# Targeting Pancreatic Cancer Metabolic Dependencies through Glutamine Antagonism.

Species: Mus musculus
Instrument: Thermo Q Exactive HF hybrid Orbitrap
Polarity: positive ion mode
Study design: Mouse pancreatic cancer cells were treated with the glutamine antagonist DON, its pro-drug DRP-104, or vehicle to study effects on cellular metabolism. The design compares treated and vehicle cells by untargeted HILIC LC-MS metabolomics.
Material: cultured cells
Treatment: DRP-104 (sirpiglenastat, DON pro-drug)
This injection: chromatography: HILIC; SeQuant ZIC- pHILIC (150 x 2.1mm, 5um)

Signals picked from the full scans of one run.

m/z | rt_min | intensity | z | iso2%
792.0274 | 14.86 | 4.6e4 | - | -
211.9827 | 14.86 | 3.8e4 | - | -
824.2437 | 14.86 | 3.6e4 | - | -
121.8191 | 14.88 | 1.3e5 | - | -
77.9907 | 14.88 | 9.6e4 | - | -
77.9787 | 14.88 | 9.2e4 | - | -
103.8568 | 14.88 | 6.7e4 | - | -
104.0925 | 14.88 | 6.6e4 | - | -
104.1207 | 14.88 | 6.4e4 | - | -
104.3584 | 14.88 | 5.6e4 | - | -
121.7980 | 14.88 | 5.2e4 | - | -
484.1144 | 14.88 | 4.7e4 | - | -
163.1326 | 14.88 | 3.7e4 | - | -
104.1256 | 14.90 | 2.4e5 | - | -
88.0761 | 14.90 | 1.7e5 | - | -
104.1455 | 14.90 | 1.7e5 | - | -
77.9670 | 14.90 | 1.3e5 | - | -
212.0396 | 14.90 | 1.2e5 | - | -
130.0501 | 14.90 | 5.7e4 | - | -
488.1892 | 14.90 | 5.4e4 | - | -
519.1768 | 14.90 | 5.3e4 | - | -
77.9558 | 14.90 | 5.1e4 | - | -
236.0727 | 14.90 | 4.9e4 | - | -
105.0910 | 14.90 | 4.7e4 | - | -
121.8526 | 14.90 | 3.3e4 | - | -
259.0916 | 14.93 | 1.9e5 | - | -
831.1944 | 14.93 | 7.3e4 | - | -
103.8762 | 14.93 | 6.6e4 | - | -
78.0018 | 14.93 | 6.0e4 | - | -
104.3390 | 14.93 | 5.8e4 | - | -
395.1595 | 14.93 | 4.4e4 | - | -
77.9957 | 14.93 | 3.4e4 | - | -
206.6529 | 14.93 | 3.3e4 | - | -
121.8433 | 14.95 | 1.0e5 | - | -
104.0722 | 14.95 | 5.6e4 | - | -
118.0862 | 14.95 | 3.5e4 | - | -
77.9863 | 14.95 | 3.5e4 | - | -
104.1414 | 14.95 | 3.2e4 | - | -
104.0892 | 14.97 | 1.9e5 | - | -
77.9685 | 14.97 | 7.5e4 | - | -
487.3786 | 14.97 | 6.7e4 | - | -
77.9921 | 14.97 | 5.5e4 | - | -
84.0449 | 14.97 | 5.0e4 | - | -
152.0566 | 14.97 | 4.7e4 | - | -
106.0865 | 14.97 | 4.5e4 | - | -
212.2063 | 14.97 | 4.2e4 | - | -
906.4843 | 14.97 | 3.5e4 | - | -
121.8443 | 14.99 | 1.1e5 | - | -
206.1516 | 14.99 | 1.0e5 | - | -
121.8671 | 14.99 | 8.9e4 | - | -
236.0719 | 14.99 | 5.3e4 | - | -
77.9806 | 14.99 | 5.2e4 | - | -
279.5695 | 15.02 | 6.4e4 | - | -
423.1807 | 15.02 | 5.2e4 | - | -
212.8280 | 15.02 | 3.4e4 | - | -
212.1508 | 15.04 | 1.1e5 | - | -
121.8644 | 15.04 | 9.1e4 | - | -
220.9249 | 15.04 | 8.5e4 | - | -
77.9906 | 15.04 | 7.7e4 | - | -
578.1169 | 15.04 | 7.1e4 | 1 | -
354.0344 | 15.04 | 3.3e4 | - | -
109.0762 | 15.06 | 4.5e4 | - | -
104.1259 | 15.09 | 1.4e5 | - | -
128.9534 | 15.11 | 4.9e4 | - | -
271.0526 | 15.13 | 2.0e5 | - | -
205.1544 | 15.13 | 1.3e5 | - | -
285.0683 | 15.13 | 7.4e4 | - | -
131.1178 | 15.13 | 4.0e4 | - | -
118.0863 | 15.13 | 3.8e4 | - | -
830.8580 | 15.15 | 4.3e4 | - | -
165.1125 | 15.15 | 3.2e4 | - | -
906.7579 | 15.17 | 3.1e4 | - | -
212.1494 | 15.19 | 9.7e4 | - | -
265.1108 | 15.19 | 7.0e4 | - | -
212.0377 | 15.21 | 8.6e4 | - | -
104.0878 | 15.21 | 7.9e4 | - | -
77.9908 | 15.21 | 4.0e4 | - | -
296.9970 | 15.26 | 4.0e4 | - | -
212.1513 | 15.28 | 1.1e5 | - | -
147.9835 | 15.28 | 7.5e4 | - | -
354.0250 | 15.28 | 4.1e4 | - | -
254.9380 | 15.30 | 4.7e4 | - | -
382.8354 | 15.33 | 4.5e4 | - | -
75.1004 | 15.37 | 4.5e4 | - | -
77.9795 | 15.37 | 3.3e4 | - | -
136.0616 | 15.41 | 9.3e4 | - | -
133.0276 | 15.41 | 6.5e4 | - | -
290.0715 | 15.41 | 6.2e4 | - | -
220.9151 | 15.41 | 5.1e4 | - | -
237.9105 | 15.41 | 4.9e4 | - | -
204.0867 | 15.41 | 4.8e4 | - | -
256.9268 | 15.41 | 4.5e4 | - | -
236.9277 | 15.41 | 3.6e4 | - | -
248.0211 | 15.46 | 6.6e4 | - | -
77.9912 | 15.46 | 5.0e4 | - | -
139.1228 | 15.46 | 3.4e4 | - | -
280.2623 | 15.46 | 3.3e4 | - | -
168.0686 | 15.48 | 9.8e4 | - | -
137.9829 | 15.48 | 8.3e4 | - | -
121.8639 | 15.48 | 4.1e4 | - | -
